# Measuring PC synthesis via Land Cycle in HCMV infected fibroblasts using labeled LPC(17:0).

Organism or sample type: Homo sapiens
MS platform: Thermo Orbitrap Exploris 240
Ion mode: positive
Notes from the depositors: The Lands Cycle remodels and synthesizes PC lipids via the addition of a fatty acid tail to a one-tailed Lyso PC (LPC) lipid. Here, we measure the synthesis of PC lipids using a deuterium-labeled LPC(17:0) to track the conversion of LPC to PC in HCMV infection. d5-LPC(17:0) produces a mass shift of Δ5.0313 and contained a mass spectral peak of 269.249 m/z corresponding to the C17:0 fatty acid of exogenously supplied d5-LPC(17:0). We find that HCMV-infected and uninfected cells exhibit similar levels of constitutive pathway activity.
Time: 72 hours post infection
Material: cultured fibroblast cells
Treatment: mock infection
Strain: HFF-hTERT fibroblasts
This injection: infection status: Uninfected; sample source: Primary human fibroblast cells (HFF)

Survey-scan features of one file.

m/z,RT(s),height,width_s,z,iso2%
464.3134,302,1.9e5,9,-,-
287.2370,302,1.6e5,16,-,-
351.2167,302,1.3e5,6,-,-
834.2397,302,1.1e5,67,-,-
536.3711,302,9.6e4,7,-,-
387.3105,302,9.0e4,8,-,-
485.2729,302,7.0e4,13,-,-
385.3788,302,6.7e4,3,-,-
701.4596,302,6.3e4,8,-,-
694.4654,303,5.7e5,8,1,10
532.3397,303,5.2e5,6,1,-
540.4466,303,3.8e5,6,1,-
533.5017,303,2.8e5,6,1,-
674.4628,303,2.1e5,6,1,-
381.2977,303,2.1e5,9,-,-
576.3034,303,1.5e5,6,-,-
574.3865,303,9.9e4,6,-,-
636.4599,303,9.2e4,14,-,-
513.5262,303,9.1e4,6,-,-
406.3681,303,9.1e4,11,-,-
340.2160,303,8.6e4,6,-,-
464.2643,303,6.9e4,15,-,-
329.2474,303,6.4e4,7,-,-
410.3477,303,6.2e4,5,-,-
324.3262,303,6.0e4,8,-,-
508.3760,303,1.9e5,7,1,-
447.2717,303,1.5e5,8,-,-
434.3393,303,8.3e4,16,-,-
762.2196,303,7.9e4,4,-,-
382.4406,303,6.8e4,6,-,-
554.3217,304,1.9e5,8,1,-
391.3206,304,1.8e5,6,-,-
425.2896,304,1.6e5,6,1,-
314.3054,304,1.2e5,5,-,-
475.2971,304,9.4e4,15,-,-
680.4137,304,9.1e4,7,-,-
345.2374,304,8.0e4,8,-,-
469.2537,304,6.8e4,5,-,-
654.3318,305,9.2e5,6,1,-
374.3629,305,4.3e5,10,1,-
